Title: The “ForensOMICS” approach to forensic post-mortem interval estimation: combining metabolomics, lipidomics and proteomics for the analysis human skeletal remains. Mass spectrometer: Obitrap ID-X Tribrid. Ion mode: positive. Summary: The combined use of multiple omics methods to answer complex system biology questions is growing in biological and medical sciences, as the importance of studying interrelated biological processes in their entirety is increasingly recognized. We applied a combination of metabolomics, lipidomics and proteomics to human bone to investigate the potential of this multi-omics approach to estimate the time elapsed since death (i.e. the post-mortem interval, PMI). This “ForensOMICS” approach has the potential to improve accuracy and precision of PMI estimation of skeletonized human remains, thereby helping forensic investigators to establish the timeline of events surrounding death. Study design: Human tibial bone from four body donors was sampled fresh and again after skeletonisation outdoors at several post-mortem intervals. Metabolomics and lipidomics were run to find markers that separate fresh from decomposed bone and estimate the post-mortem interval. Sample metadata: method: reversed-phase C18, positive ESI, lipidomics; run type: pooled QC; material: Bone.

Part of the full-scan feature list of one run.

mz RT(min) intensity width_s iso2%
1141.8216 12.87 1.2e6 7 -
859.1023 12.87 1.1e6 9 -
967.6626 12.87 1.1e6 11 -
1082.8016 12.87 1.1e6 7 -
833.6383 12.87 1.0e6 20 -
903.1290 12.87 9.0e5 4 -
469.3927 12.87 6.9e5 11 -
727.5250 12.87 6.1e5 5 -
584.4366 12.87 6.1e5 3 -
1052.7652 12.88 2.0e6 18 -
775.9850 12.88 1.8e6 6 -
946.6530 12.88 1.2e6 6 -
1185.8476 12.88 1.1e6 12 -
932.1376 12.88 9.4e5 9 -
1169.8520 12.89 2.1e6 10 -
731.9603 12.89 1.5e6 7 -
841.5232 12.89 1.3e6 7 -
820.0109 12.89 1.1e6 9 -
845.0881 12.89 6.8e5 10 -
710.4474 12.89 6.3e5 9 -
884.1763 12.90 2.0e6 6 -
869.5156 12.90 1.8e6 6 -
910.5232 12.90 1.1e6 6 -
885.1914 12.90 1.1e6 6 -
895.2046 12.90 1.1e6 6 -
954.1509 12.90 6.7e5 11 -
829.7238 12.90 5.2e5 3 -
1097.7941 12.91 1.3e6 12 -
909.6203 12.91 1.1e6 13 -
863.5376 12.91 9.6e5 6 -
776.4875 12.91 8.2e5 6 -
881.1148 12.91 7.1e5 13 -
885.5474 12.91 6.8e5 5 -
363.3109 12.91 6.5e5 8 -
975.6589 12.91 5.3e5 4 -
747.5703 12.91 5.2e5 4 -
1081.8000 12.92 2.0e6 11 -
753.4714 12.92 1.9e6 10 -
797.9983 12.92 1.3e6 7 -
877.6706 12.92 1.2e6 10 -
989.6772 12.92 1.1e6 7 -
975.7580 12.92 1.1e6 10 -
870.5062 12.92 1.1e6 6 -
888.6108 12.92 1.1e6 6 -
866.5993 12.92 9.9e5 16 -
931.6331 12.92 8.7e5 18 -
884.7661 12.92 8.5e5 11 -
659.5131 12.92 8.2e5 9 -
950.7464 12.92 7.0e5 7 -
834.6149 12.92 7.0e5 6 -
1012.1900 12.92 6.1e5 11 -
906.6999 12.92 5.7e5 6 -
1184.8442 12.93 1.6e6 11 -
1053.7695 12.93 1.3e6 11 -
965.7178 12.93 1.2e6 12 -
968.6656 12.93 1.1e6 7 -
953.6496 12.93 8.4e5 6 -
801.0600 12.93 8.4e5 11 -
798.5012 12.93 5.4e5 11 -
645.4965 12.93 5.1e5 12 -
945.6496 12.93 1.7e6 11 -
819.5096 12.93 1.4e6 3 -
864.0370 12.93 7.1e5 9 -
439.3823 12.93 5.9e5 9 -
862.6724 12.94 6.4e5 5 -
902.7310 12.95 1.1e6 4 -
1140.8176 12.98 1.7e6 11 -
933.7875 12.98 9.4e5 7 -
897.7300 12.98 9.2e5 6 -
776.4871 12.98 5.5e5 15 -
956.8611 12.99 1.8e6 7 -
944.8614 12.99 1.5e6 5 -
924.6404 12.99 1.1e6 14 -
923.7442 12.99 1.1e6 5 -
910.8217 13.00 6.7e5 4 -
644.4092 13.00 6.4e5 3 -
884.8054 13.02 1.1e6 8 -
858.7897 13.05 2.0e6 6 -
832.7743 13.07 1.2e6 7 -
596.7122 13.07 7.9e5 20 -
863.7447 13.07 6.9e5 4 -
944.8620 13.11 1.5e6 8 -
862.7837 13.11 1.0e6 6 -
504.7021 13.11 8.7e5 13 -
921.7863 13.12 1.3e6 8 -
888.7993 13.12 8.0e5 5 -
982.8768 13.12 6.0e5 7 -
911.7444 13.14 6.4e5 7 -
869.7552 13.15 2.2e6 10 22
920.8531 13.15 1.3e6 10 -
838.7842 13.15 1.6e6 11 18
945.8654 13.16 1.1e6 7 -
922.7895 13.16 8.8e5 7 -
808.7741 13.17 2.1e6 5 19
839.7445 13.17 1.0e6 7 -
813.7294 13.17 6.9e5 6 -
886.8199 13.18 1.2e6 6 -
888.8344 13.19 9.7e5 6 -
627.7705 13.20 5.6e5 8 -
865.7602 13.21 6.7e5 7 -
